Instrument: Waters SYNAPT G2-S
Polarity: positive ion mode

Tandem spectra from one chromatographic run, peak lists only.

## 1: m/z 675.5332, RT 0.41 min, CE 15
```text
390.1745  24
431.1830  37
480.8860  24
490.0710  29
492.0594  39
531.6247  29
531.8289  37
534.4532  44
537.0638  33
550.4427  54
551.4780  46
562.2333  26
563.6492  27
579.3403  61
586.2473  33
601.4342  62
603.5948  34
607.0850  85
609.3543  33
609.5432  54
616.6953  49
617.2012  49
620.8884  37
628.8863  100
635.6716  31
646.8754  28
650.2756  33
672.1552  31
```

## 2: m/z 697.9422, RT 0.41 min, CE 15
```text
360.1484  37
388.1782  28
460.7999  27
472.9580  33
473.9597  37
484.5450  26
492.2149  45
499.6084  32
501.3371  45
501.3688  41
513.8629  30
532.2337  31
546.6239  69
547.4949  70
553.2421  66
565.2580  24
585.9142  38
591.2444  24
596.4666  65
612.0845  43
617.7027  64
621.7017  40
645.8625  46
659.4959  28
663.0878  100
676.9869  41
690.2111  29
693.2829  55
```

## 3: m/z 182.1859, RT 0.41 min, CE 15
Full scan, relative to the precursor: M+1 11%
```text
68.8615  78
83.0784  60
102.9884  60
182.1881  100
```

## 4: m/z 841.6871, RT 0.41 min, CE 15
```text
521.4341  27
645.2926  28
648.0237  25
648.2713  26
682.2971  24
690.3208  60
696.9314  85
699.1866  100
710.5193  38
717.2178  34
733.5620  49
734.9438  48
737.3609  44
742.8917  46
745.9487  66
767.7645  22
769.3884  54
772.0280  40
772.6225  89
782.6194  36
787.3192  36
792.5565  39
798.7256  31
799.2162  40
810.4959  39
814.9414  84
822.6502  36
832.5233  36
```

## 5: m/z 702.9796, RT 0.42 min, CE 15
```text
225.1313  31
444.3559  34
452.9735  44
454.1895  38
470.2157  35
477.3502  50
504.9843  48
513.9521  54
534.4706  27
542.0649  31
543.3348  39
545.3784  42
552.6631  35
560.2435  27
566.1057  91
582.5380  45
590.5844  26
595.4867  57
597.5370  32
598.1293  29
611.4725  31
613.7000  43
626.4243  28
628.8893  75
664.8217  92
676.0264  100
679.3682  46
690.3828  81
```

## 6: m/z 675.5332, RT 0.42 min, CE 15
```text
219.1115  17
348.1542  18
396.1651  16
410.8521  21
430.8389  18
444.0534  30
460.9594  16
480.5845  22
519.7253  24
523.9683  18
524.5023  48
540.7677  19
541.0590  16
553.0562  30
555.9267  30
556.8110  100
568.9963  57
571.8569  17
583.7097  36
588.4986  20
593.0409  42
606.2936  23
613.0830  34
633.3646  23
633.5002  26
646.5798  29
654.2281  31
655.5732  33
```

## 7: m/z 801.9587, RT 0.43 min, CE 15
```text
672.4158  29
672.4388  55
673.9570  44
680.6727  30
684.3254  47
692.0723  72
699.2269  33
699.5214  62
708.1133  58
709.7507  100
713.8383  38
716.1609  97
733.9186  61
740.2883  44
743.1079  48
747.0476  25
747.3757  33
750.5532  26
757.4134  91
762.3940  44
775.3709  25
781.2437  57
784.4513  33
786.4763  37
787.1693  53
795.1554  47
796.2715  79
800.4279  54
```

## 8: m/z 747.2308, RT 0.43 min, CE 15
```text
417.0208  33
501.2201  28
513.3245  53
532.3724  23
548.9349  49
552.9640  39
579.1566  45
590.6428  26
595.6413  26
601.3519  35
602.7037  35
608.1868  37
612.1826  55
623.7266  37
625.4286  39
637.8650  35
639.4299  43
642.6752  37
644.0815  52
663.6494  100
668.6505  28
677.4845  35
681.9087  30
682.2693  68
700.6614  26
712.4944  33
731.8583  30
737.6616  41
```

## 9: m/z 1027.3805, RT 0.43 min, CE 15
```text
494.0635  17
571.3605  25
671.5211  14
712.0265  23
775.4482  25
780.1732  16
785.2997  56
807.0417  20
844.6922  15
861.9417  24
914.0949  14
919.0047  25
919.3806  62
935.1381  65
954.2075  15
975.3480  27
987.3604  37
991.4161  100
996.9088  15
1001.9128  21
1018.8863  15
1019.9143  33
1020.8895  33
1023.2987  18
1025.6088  19
1025.6417  26
1025.6863  26
1025.7302  45
```

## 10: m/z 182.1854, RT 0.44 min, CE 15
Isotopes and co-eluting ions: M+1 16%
```text
128.0392  100
```

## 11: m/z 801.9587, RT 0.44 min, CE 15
```text
376.4467  12
401.4171  12
501.8504  10
517.7141  9
552.8693  14
569.9084  14
588.7139  18
605.9247  12
624.5283  9
644.5491  14
649.6331  11
653.4846  11
663.4277  11
675.3950  13
678.3529  16
691.7565  10
701.2974  18
706.6502  15
711.8369  12
715.2513  66
717.6057  100
731.7042  49
734.5523  26
745.2565  13
748.9516  64
766.3621  10
786.9852  70
795.3980  17
```

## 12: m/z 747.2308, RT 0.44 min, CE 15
```text
297.3409  17
405.1901  23
441.1945  21
464.5255  19
488.2220  21
498.9636  16
514.2239  46
532.9384  35
536.8817  26
541.4745  30
541.9637  52
547.7742  43
568.1948  18
622.4299  18
647.0357  48
648.1035  31
649.1335  21
652.9929  100
660.6323  21
662.2938  20
664.4820  24
685.6607  26
693.0314  35
694.1046  43
707.8127  37
715.4677  17
725.0537  40
732.4352  16
```
